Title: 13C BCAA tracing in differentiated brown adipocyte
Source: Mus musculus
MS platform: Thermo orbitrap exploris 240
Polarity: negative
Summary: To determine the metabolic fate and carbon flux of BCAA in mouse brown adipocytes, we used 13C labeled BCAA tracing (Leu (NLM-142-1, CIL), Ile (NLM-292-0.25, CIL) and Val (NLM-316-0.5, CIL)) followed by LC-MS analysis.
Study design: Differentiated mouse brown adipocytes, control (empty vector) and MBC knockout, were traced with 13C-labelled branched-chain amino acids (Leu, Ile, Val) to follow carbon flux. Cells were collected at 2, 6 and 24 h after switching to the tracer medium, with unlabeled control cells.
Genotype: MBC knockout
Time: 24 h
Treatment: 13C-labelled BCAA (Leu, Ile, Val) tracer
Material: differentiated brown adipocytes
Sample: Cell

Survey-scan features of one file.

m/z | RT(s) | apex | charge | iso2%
239.0773 | 89 | 1.1e5 | - | -
286.1855 | 89 | 1.0e5 | - | -
289.1018 | 89 | 8.8e4 | - | -
451.2828 | 89 | 8.1e4 | - | -
352.9577 | 89 | 7.6e4 | - | -
308.9942 | 90 | 5.0e5 | 1 | 56
347.9712 | 90 | 2.4e5 | - | -
80.9652 | 90 | 1.5e5 | - | -
349.9684 | 90 | 1.4e5 | - | -
175.0361 | 90 | 1.2e5 | - | -
289.1601 | 90 | 1.2e5 | - | -
357.1553 | 90 | 9.8e4 | - | -
134.8947 | 90 | 7.5e4 | - | -
334.9984 | 90 | 6.7e4 | - | -
188.9606 | 91 | 3.6e5 | - | -
209.0669 | 91 | 1.9e5 | - | -
188.9631 | 91 | 1.6e5 | - | -
235.9848 | 91 | 1.6e5 | - | -
545.9359 | 91 | 1.3e5 | - | -
95.0251 | 91 | 9.4e4 | - | -
190.9577 | 92 | 5.6e5 | - | -
420.8604 | 92 | 3.6e5 | - | -
192.9398 | 92 | 1.1e5 | - | -
393.8823 | 92 | 1.1e5 | - | -
202.1070 | 92 | 1.0e5 | - | -
227.2020 | 92 | 9.3e4 | - | -
185.1184 | 92 | 8.2e4 | - | -
311.1688 | 92 | 7.3e4 | - | -
312.9885 | 92 | 6.7e4 | - | -
285.1822 | 93 | 5.7e5 | - | -
401.8955 | 93 | 5.3e5 | - | -
614.8306 | 93 | 2.9e5 | - | -
112.0041 | 93 | 1.9e5 | - | -
616.8278 | 93 | 1.8e5 | - | -
225.9639 | 93 | 1.5e5 | - | -
202.0270 | 93 | 1.3e5 | - | -
124.9801 | 93 | 1.2e5 | - | -
253.0403 | 93 | 1.1e5 | - | -
120.0452 | 93 | 7.1e4 | - | -
207.9535 | 94 | 9.2e5 | - | -
416.8662 | 94 | 4.6e5 | - | -
377.9084 | 94 | 1.4e5 | - | -
374.8800 | 94 | 1.2e5 | - | -
285.9432 | 94 | 1.0e5 | - | -
266.8784 | 94 | 9.2e4 | - | -
120.0596 | 94 | 8.2e5 | - | -
164.0214 | 94 | 3.6e5 | - | -
292.9312 | 94 | 2.2e5 | - | -
296.9942 | 94 | 1.8e5 | - | -
203.0886 | 94 | 1.4e5 | - | -
223.9272 | 94 | 1.3e5 | - | -
148.9702 | 94 | 1.1e5 | - | -
115.0427 | 94 | 9.7e4 | - | -
404.8945 | 94 | 9.1e4 | - | -
482.8954 | 94 | 7.3e4 | - | -
405.8898 | 95 | 3.9e5 | - | -
261.1377 | 95 | 3.8e5 | - | -
336.9133 | 95 | 1.8e5 | - | -
365.9965 | 95 | 1.4e5 | - | -
247.9177 | 95 | 1.3e5 | - | -
341.0098 | 95 | 1.3e5 | - | -
632.8017 | 95 | 1.2e5 | - | -
385.9043 | 95 | 7.8e4 | - | -
121.0314 | 95 | 6.8e4 | - | -
415.1196 | 96 | 7.5e5 | 1 | 80
84.0091 | 96 | 2.0e5 | - | -
363.9994 | 96 | 1.9e5 | - | -
358.9065 | 96 | 1.5e5 | - | -
188.9746 | 96 | 1.2e5 | - | -
630.8047 | 96 | 1.1e5 | - | -
343.0068 | 96 | 9.6e4 | - | -
439.0571 | 96 | 9.0e4 | - | -
273.9249 | 96 | 8.3e4 | - | -
543.9389 | 96 | 8.2e4 | - | -
458.8511 | 96 | 6.6e4 | - | -
288.1568 | 97 | 6.6e5 | - | -
418.8633 | 97 | 6.0e5 | 1 | -
334.9170 | 97 | 1.5e5 | - | -
263.1347 | 97 | 1.3e5 | - | -
96.9601 | 97 | 1.1e5 | - | -
338.9092 | 97 | 9.6e4 | - | -
618.8248 | 97 | 9.6e4 | - | -
422.8575 | 97 | 9.4e4 | - | -
114.9344 | 97 | 8.3e4 | - | -
407.8866 | 97 | 8.2e4 | - | -
212.0336 | 97 | 7.9e4 | - | -
120.0210 | 97 | 7.2e4 | - | -
190.9433 | 98 | 8.1e5 | - | -
120.0608 | 98 | 2.8e5 | - | -
298.9913 | 98 | 1.4e5 | - | -
346.2245 | 98 | 1.4e5 | - | -
296.9755 | 98 | 1.4e5 | - | -
202.9776 | 98 | 1.2e5 | - | -
188.9319 | 98 | 1.2e5 | - | -
188.9704 | 98 | 1.1e5 | - | -
197.0434 | 98 | 9.6e4 | - | -
189.9494 | 98 | 8.8e4 | - | -
83.0251 | 98 | 8.7e4 | - | -
203.0547 | 98 | 8.0e4 | - | -
368.0310 | 98 | 7.8e4 | - | -
425.9299 | 98 | 6.6e4 | - | -
120.0598 | 99 | 7.1e5 | - | -
255.9746 | 99 | 6.4e5 | - | -
291.9005 | 99 | 3.5e5 | - | -
368.0120 | 99 | 2.6e5 | 1 | -
193.0257 | 99 | 2.4e5 | - | -
382.9373 | 99 | 2.1e5 | - | -
340.9518 | 99 | 1.5e5 | - | -
188.9344 | 99 | 1.5e5 | - | -
289.9801 | 99 | 1.5e5 | - | -
188.9728 | 99 | 1.4e5 | - | -
489.8641 | 99 | 1.1e5 | - | -
190.9308 | 99 | 1.1e5 | - | -
271.9487 | 99 | 1.1e5 | - | -
327.0046 | 99 | 1.1e5 | - | -
298.1047 | 99 | 9.9e4 | - | -
99.0088 | 99 | 9.7e4 | - | -
421.8643 | 99 | 7.3e4 | - | -
615.8340 | 99 | 7.1e4 | - | -
382.0101 | 99 | 6.6e4 | - | -
202.0605 | 100 | 5.1e5 | - | -
294.9783 | 100 | 1.9e5 | - | -
379.9943 | 100 | 1.8e5 | - | -
105.9895 | 100 | 1.5e5 | - | -
171.9964 | 100 | 1.1e5 | - | -
419.1136 | 100 | 1.1e5 | - | -
333.0015 | 100 | 1.1e5 | - | -
251.0061 | 100 | 9.7e4 | - | -
300.9790 | 100 | 9.3e4 | - | -
319.0763 | 100 | 7.6e4 | - | -
190.9441 | 101 | 8.7e5 | - | -
403.8926 | 101 | 6.3e5 | - | -
321.9894 | 101 | 5.1e5 | - | -
366.0149 | 101 | 4.5e5 | - | -
381.9106 | 101 | 3.6e5 | - | -
323.9866 | 101 | 3.0e5 | - | -
274.9489 | 101 | 2.5e5 | - | -
202.0922 | 101 | 2.4e5 | - | -
202.0955 | 101 | 2.3e5 | - | -
188.9374 | 101 | 2.0e5 | - | -
188.9671 | 101 | 1.9e5 | - | -
178.0510 | 101 | 8.3e4 | - | -
134.0473 | 101 | 7.1e4 | - | -
617.8313 | 101 | 6.5e4 | - | -
188.9587 | 101 | 6.4e5 | - | -
188.9631 | 101 | 2.8e5 | - | -
225.9268 | 101 | 1.3e5 | - | -
381.9913 | 101 | 1.2e5 | - | -
195.0259 | 101 | 9.6e4 | - | -
330.9637 | 101 | 8.6e4 | - | -
144.9580 | 101 | 8.1e4 | - | -
168.0069 | 101 | 7.7e4 | - | -
408.0624 | 101 | 6.8e4 | - | -
132.0304 | 101 | 6.5e4 | - | -
166.0509 | 102 | 1.0e6 | - | -
366.9991 | 102 | 6.8e5 | 1 | 68
190.9579 | 102 | 3.9e5 | - | -
351.9992 | 102 | 3.3e5 | 1 | 72
323.0098 | 102 | 2.7e5 | - | -
101.0608 | 102 | 1.8e5 | - | -
325.0070 | 102 | 1.8e5 | - | -
447.0370 | 102 | 1.5e5 | - | -
320.0739 | 102 | 1.4e5 | - | -
248.0802 | 102 | 1.2e5 | - | -
129.0307 | 102 | 1.2e5 | - | -
168.9995 | 102 | 1.2e5 | - | -
202.0996 | 102 | 1.2e5 | - | -
293.0550 | 102 | 8.7e4 | - | -
253.0315 | 102 | 8.4e4 | - | -
449.0340 | 102 | 8.0e4 | - | -
259.9959 | 102 | 8.0e4 | - | -
157.0143 | 102 | 7.1e4 | - | -
292.1404 | 102 | 6.7e4 | - | -
188.9599 | 103 | 3.2e5 | - | -
113.9914 | 103 | 1.9e5 | - | -
225.0367 | 103 | 1.4e5 | - | -
221.0666 | 103 | 1.2e5 | - | -
137.9867 | 103 | 1.2e5 | - | -
286.9289 | 104 | 2.5e5 | - | -
167.9973 | 104 | 1.2e5 | - | -
198.0173 | 104 | 1.2e5 | - | -
356.0096 | 104 | 1.2e5 | - | -
169.0273 | 104 | 9.7e4 | - | -
254.0519 | 104 | 9.4e4 | - | -
358.0067 | 104 | 7.5e4 | - | -
370.9935 | 104 | 7.0e4 | - | -
193.0719 | 105 | 7.3e5 | - | -
352.9574 | 105 | 1.3e5 | - | -
354.9545 | 105 | 9.2e4 | - | -
217.8780 | 105 | 7.5e4 | - | -
257.0781 | 107 | 2.2e5 | - | -
125.0608 | 107 | 9.2e4 | - | -
179.0562 | 107 | 2.6e5 | - | -
113.9914 | 107 | 1.3e5 | - | -
163.0400 | 108 | 1.4e5 | - | -
227.0330 | 108 | 6.9e4 | - | -
191.0562 | 108 | 6.8e4 | - | -
112.0040 | 110 | 1.2e5 | - | -
109.0408 | 110 | 1.1e5 | - | -
165.0768 | 110 | 6.8e4 | - | -
